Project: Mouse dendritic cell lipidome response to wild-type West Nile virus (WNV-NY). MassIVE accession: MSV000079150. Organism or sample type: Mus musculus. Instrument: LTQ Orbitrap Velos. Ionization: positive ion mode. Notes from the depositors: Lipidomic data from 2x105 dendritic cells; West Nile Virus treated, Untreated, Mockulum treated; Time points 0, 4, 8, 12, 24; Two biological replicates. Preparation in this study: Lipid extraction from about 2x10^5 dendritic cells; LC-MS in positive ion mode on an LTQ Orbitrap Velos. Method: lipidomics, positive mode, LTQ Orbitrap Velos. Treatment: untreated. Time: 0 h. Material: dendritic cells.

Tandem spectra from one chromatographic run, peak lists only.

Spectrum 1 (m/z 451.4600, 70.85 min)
# Peak m/z|int (%)
97.1029|3
111.0798|3
125.1265|2
139.1300|2
209.2111|2
255.2240|3
279.3169|2
359.4122|5
361.3813|5
377.4160|14
379.4121|12
397.4132|100
398.2536|3
433.5191|12

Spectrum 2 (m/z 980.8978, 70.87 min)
# Peak m/z|int (%)
269.2335|32
423.4315|73
451.4999|78
465.5546|42
479.5727|75
493.5203|45
507.6553|33
539.4611|69
567.5502|75
581.5686|47
595.5280|57
623.5171|54
637.5132|57
679.6884|51
693.6597|34
707.7047|54
721.7272|46
735.7407|64
749.6365|36
763.6937|34
777.6985|46
791.7399|35
805.6957|65
833.7362|35
918.0986|33
945.8330|66
963.0565|100
963.9489|76

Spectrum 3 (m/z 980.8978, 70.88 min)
# Peak m/z|int (%)
283.3005|29
311.2455|39
423.4406|63
451.4519|100
479.4978|88
493.5526|72
507.5680|47
539.5480|72
553.5619|47
567.5576|88
595.5525|96
609.3478|29
623.7249|45
665.5490|30
721.6418|43
735.8040|39
749.6488|53
763.6482|39
777.6919|44
791.7361|51
805.7482|48
819.8813|32
833.9539|34
875.7732|45
903.9485|40
917.9948|29
962.9342|60
963.8260|84

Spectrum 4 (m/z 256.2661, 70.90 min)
# Peak m/z|int (%)
88.1253|14
99.1089|6
111.0445|8
114.1102|4
142.1413|12
143.1243|6
150.0848|7
154.1076|7
164.8479|7
180.0988|21
184.2203|3
196.1311|50
197.0920|12
198.2526|7
199.1779|16
202.2014|35
203.2603|8
206.1129|4
210.1926|14
211.2075|12
212.1548|6
214.1470|20
221.1642|4
223.1131|6
228.2052|38
237.1943|5
238.2654|100
239.2031|19

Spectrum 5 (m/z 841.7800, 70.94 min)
# Peak m/z|int (%)
95.0866|9
97.1031|8
109.1023|14
111.1179|8
115.0763|13
118.9043|5
129.0930|6
134.1468|5
143.1083|15
157.1243|17
171.1397|6
184.0753|67
185.1556|7
213.1866|12
249.8684|5
405.6963|5
424.4272|14
451.4558|15
452.4610|26
455.5555|5
523.2642|14
524.2641|9
541.9763|5
628.7984|6
763.4896|6
764.5142|31
775.5494|9
776.5522|100

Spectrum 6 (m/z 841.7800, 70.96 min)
# Peak m/z|int (%)
184.0592|14
423.4398|16
424.4673|16
427.3601|30
428.3683|25
451.4176|31
452.5276|57
455.3681|19
456.3490|18
466.5157|10
652.6396|9
666.6543|17
680.6761|19
694.6854|9
708.7319|18
722.7969|13
736.6912|27
750.7811|11
763.5217|12
764.6422|69
778.8290|11
781.7500|12
793.8816|13
794.6469|100
806.8037|24
822.9531|17
823.8976|56
824.7374|78

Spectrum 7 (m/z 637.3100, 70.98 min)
# Peak m/z|int (%)
393.0905|6
525.1853|19
581.2490|100
637.3113|38

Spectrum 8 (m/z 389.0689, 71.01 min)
# Peak m/z|int (%)
95.0866|100
106.9066|21
109.1020|96
109.9929|20
119.0865|60
121.1028|36
123.1182|55
127.0069|22
137.1336|26
177.1663|22
282.1626|18
284.7880|18
311.0851|26
312.0901|92
356.1863|21
377.8758|24

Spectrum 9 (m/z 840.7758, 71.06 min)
# Peak m/z|int (%)
115.0765|13
119.9278|4
124.9916|4
143.1081|11
157.1240|9
160.1371|4
171.1398|12
184.0757|25
185.1566|8
199.1712|8
201.9098|4
217.1455|4
227.2036|7
231.1607|4
255.2262|4
423.4233|12
437.4403|5
451.4570|29
465.4715|9
479.4857|11
512.2764|4
523.2630|11
612.0399|4
702.4900|4
763.5150|32
774.5490|6
775.5521|100
781.5224|6

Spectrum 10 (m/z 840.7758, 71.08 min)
# Peak m/z|int (%)
399.3323|15
413.3388|8
423.5103|14
427.2632|30
451.5096|32
455.3860|15
465.5374|10
479.4999|26
507.5484|11
651.6274|6
665.6851|6
679.6464|6
693.6431|13
707.6914|20
721.6307|9
735.6188|13
749.7957|7
762.6107|6
763.5577|69
764.4312|6
777.7235|11
792.9678|11
793.6018|100
805.6438|13
821.9288|7
823.0067|19
823.7598|29
840.7712|22

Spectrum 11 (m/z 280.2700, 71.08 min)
# Peak m/z|int (%)
95.0867|12
97.1024|6
100.0769|4
109.1025|13
114.0926|7
121.1026|6
123.1183|8
128.1085|7
133.1027|4
135.1183|6
137.1340|6
142.1242|5
147.1185|5
149.1342|7
151.1499|6
156.1401|5
161.1343|6
163.1500|6
165.1656|8
170.1558|4
175.1503|5
179.1815|6
184.1718|4
189.1659|4
198.1875|4
245.2292|48
263.2400|68
280.2669|100

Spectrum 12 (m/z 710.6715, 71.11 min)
# Peak m/z|int (%)
241.1593|4
255.1839|9
269.2505|14
283.2402|10
297.2645|35
311.3109|19
325.3245|35
339.3973|10
353.3653|20
367.3596|6
395.4169|16
409.4364|19
411.3762|8
423.4816|41
437.4461|26
439.3971|4
451.4746|52
465.5299|14
493.5422|11
507.5593|10
521.6700|9
549.5154|9
577.6281|6
605.6288|6
665.5699|7
692.0996|7
692.8591|52
693.7157|100

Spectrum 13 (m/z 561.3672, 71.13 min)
# Peak m/z|int (%)
305.3365|3
425.3413|5
493.2943|100
494.3797|9
511.5259|3
515.9884|3
525.4543|4
526.5761|4
542.7624|4
543.5480|38
544.5089|12

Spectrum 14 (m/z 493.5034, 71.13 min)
# Peak m/z|int (%)
95.0867|100
97.0659|9
97.1023|81
103.0767|12
107.0868|10
109.1024|78
111.0816|8
111.1181|44
121.1025|18
123.1183|42
125.0975|14
125.1337|12
135.1183|22
137.1341|16
139.1135|12
149.1340|21
151.1499|8
153.1293|10
163.1500|14
167.1450|12
177.1662|7
181.1604|8
289.1139|7
357.1770|46
393.4124|11
425.2407|95
439.4557|57
493.5069|60

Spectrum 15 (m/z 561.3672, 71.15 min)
# Peak m/z|int (%)
325.3140|3
425.4038|4
489.5054|3
493.3217|100
494.3463|8
501.4607|3
503.3261|3
511.5670|7
525.5303|4
543.4340|46
544.4609|9

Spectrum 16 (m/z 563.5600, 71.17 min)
# Peak m/z|int (%)
195.0954|4
209.1915|7
233.1837|5
237.0482|21
255.2462|7
265.2957|5
281.2753|22
282.2899|71
293.1492|30
299.2631|8
307.3327|28
313.3539|6
325.4013|9
423.3438|4
437.4754|3
471.6772|5
473.5439|16
489.4952|24
491.4584|59
493.4912|4
494.4175|4
495.3919|28
496.3224|8
507.4642|18
509.5575|100
527.7569|11
545.5673|60
546.7374|15

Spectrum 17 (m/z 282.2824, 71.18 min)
# Peak m/z|int (%)
95.0866|8
97.0660|4
97.1023|15
100.0769|7
109.1024|7
111.0817|5
111.1181|10
114.0926|12
121.1025|7
123.1182|4
125.0975|5
125.1339|3
128.1084|8
135.1183|10
139.1132|5
142.1241|6
149.1341|8
153.1289|4
156.1401|6
163.1499|6
170.1558|4
177.1657|4
184.1712|4
191.1815|3
212.2033|3
247.2447|31
265.2557|27
282.2824|100

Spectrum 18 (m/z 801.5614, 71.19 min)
# Peak m/z|int (%)
97.1019|2
109.1023|3
184.0752|100
185.0786|4
219.1766|44
227.8834|2
338.1301|2
399.8332|2
444.6652|2
552.4822|2

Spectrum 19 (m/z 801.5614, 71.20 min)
# Peak m/z|int (%)
184.0437|4
203.1522|6
219.1810|100
504.0391|3
560.1199|4
616.0863|3
672.5349|3
728.4218|9
782.9218|7
783.9476|17
784.6296|20

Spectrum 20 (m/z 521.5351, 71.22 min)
# Peak m/z|int (%)
95.0866|15
97.1023|13
103.0765|3
109.1024|12
111.0817|2
111.1181|9
115.0767|2
121.1025|2
123.1182|8
125.0974|3
125.1339|4
135.1182|4
137.1339|5
139.1132|4
149.1340|3
151.1499|2
153.1290|4
163.1500|3
167.1448|3
177.1659|2
181.1606|2
191.1818|2
195.1763|2
209.1923|2
447.4610|3
467.4873|42
468.4908|7
521.5351|100

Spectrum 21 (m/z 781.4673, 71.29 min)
# Peak m/z|int (%)
179.1849|7
191.1392|5
195.0869|5
263.3248|6
298.2578|5
311.2727|7
339.9915|48
389.4030|100
406.8687|15
423.4586|5
465.3737|7
507.5887|5
508.5729|11
509.6078|6
510.5290|8
521.6543|9
522.5692|7
536.6139|8
538.5591|5
718.7648|5
721.5525|6
744.7853|9
746.0468|13
746.7744|29
749.8612|5
762.7642|47
763.7784|65
764.4961|67

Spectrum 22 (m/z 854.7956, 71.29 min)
# Peak m/z|int (%)
97.1024|8
109.1023|9
111.1173|8
115.0763|39
129.0927|16
143.1078|33
157.1238|28
171.1394|29
184.0758|19
185.1557|22
199.1707|14
203.1302|8
213.1866|23
227.2027|22
231.1626|9
239.1658|9
257.1770|9
259.1925|8
267.1975|8
299.2252|9
395.3912|9
397.4089|14
409.4050|10
423.4237|51
437.4405|21
451.4553|100
465.4695|13
479.4868|19

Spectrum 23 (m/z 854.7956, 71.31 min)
# Peak m/z|int (%)
213.2057|8
395.4869|8
409.4961|8
413.2832|13
427.4334|8
437.4708|20
441.3640|63
451.4922|100
455.3406|24
469.3479|44
479.5298|26
507.5220|13
581.6628|14
599.6715|8
665.6796|22
679.6626|18
693.7021|19
707.8492|24
721.7418|30
735.8131|28
749.7411|34
763.8163|18
777.8009|38
791.8087|19
819.7681|20
835.8706|12
837.0708|27
837.9191|58

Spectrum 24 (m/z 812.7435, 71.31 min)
# Peak m/z|int (%)
108.9001|4
123.1179|4
184.0751|100
213.0865|5
218.0263|4
277.0706|4
326.3006|5
348.8853|4
390.7777|4
406.4150|4
413.9850|3
462.9688|3
472.7263|3
507.2496|7
507.5129|4
508.5461|3
525.8565|3
562.8364|4
690.7896|4

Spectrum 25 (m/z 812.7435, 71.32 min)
# Peak m/z|int (%)
184.0105|30
241.2705|9
287.1338|10
343.2357|17
399.3217|14
427.3283|11
451.4988|31
479.5634|34
507.5590|40
523.2726|17
525.2327|15
539.5248|16
551.6211|11
567.4072|14
623.6014|11
665.7191|11
721.7577|9
725.5970|9
735.7340|10
753.4171|12
755.7572|10
756.8374|16
763.6799|18
776.8529|10
777.7606|31
793.8619|34
794.9626|94
795.8225|100

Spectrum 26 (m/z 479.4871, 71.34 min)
# Peak m/z|int (%)
205.1438|3
209.1921|3
223.2022|3
237.1657|3
241.1960|5
251.2336|2
255.2011|4
269.2939|2
405.4321|18
407.4294|14
425.4780|100
426.2897|2
461.4390|6

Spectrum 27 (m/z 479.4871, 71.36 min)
# Peak m/z|int (%)
205.2609|2
223.1501|4
237.1264|3
241.2353|5
255.2654|4
387.3692|6
389.4218|6
405.4060|17
407.3634|13
425.4417|100
461.4225|5

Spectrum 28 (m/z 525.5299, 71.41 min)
# Peak m/z|int (%)
109.1019|8
112.0322|6
139.1118|6
190.0436|6
204.9282|5
239.0488|25
268.3030|31
269.3047|7
296.3350|17
297.3358|9
337.0273|16
364.9212|7
399.3415|9
413.0608|8
469.1220|100
470.1278|15
476.0811|6

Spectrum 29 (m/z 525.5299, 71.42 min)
# Peak m/z|int (%)
381.4250|3
435.4962|2
453.4620|33
469.1574|26
470.1947|7
471.5128|3
506.9236|13
507.5739|100
508.5455|24

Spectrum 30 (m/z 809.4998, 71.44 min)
# Peak m/z|int (%)
95.0866|67
97.1022|40
109.1025|58
111.1180|19
123.1180|35
128.8942|5
137.1339|20
148.9859|6
177.9281|6
184.0756|54
195.0387|13
213.1836|7
251.9203|6
340.0081|100
342.7318|6
494.8461|6
514.3663|6
564.0932|7
616.2307|6
686.1503|6
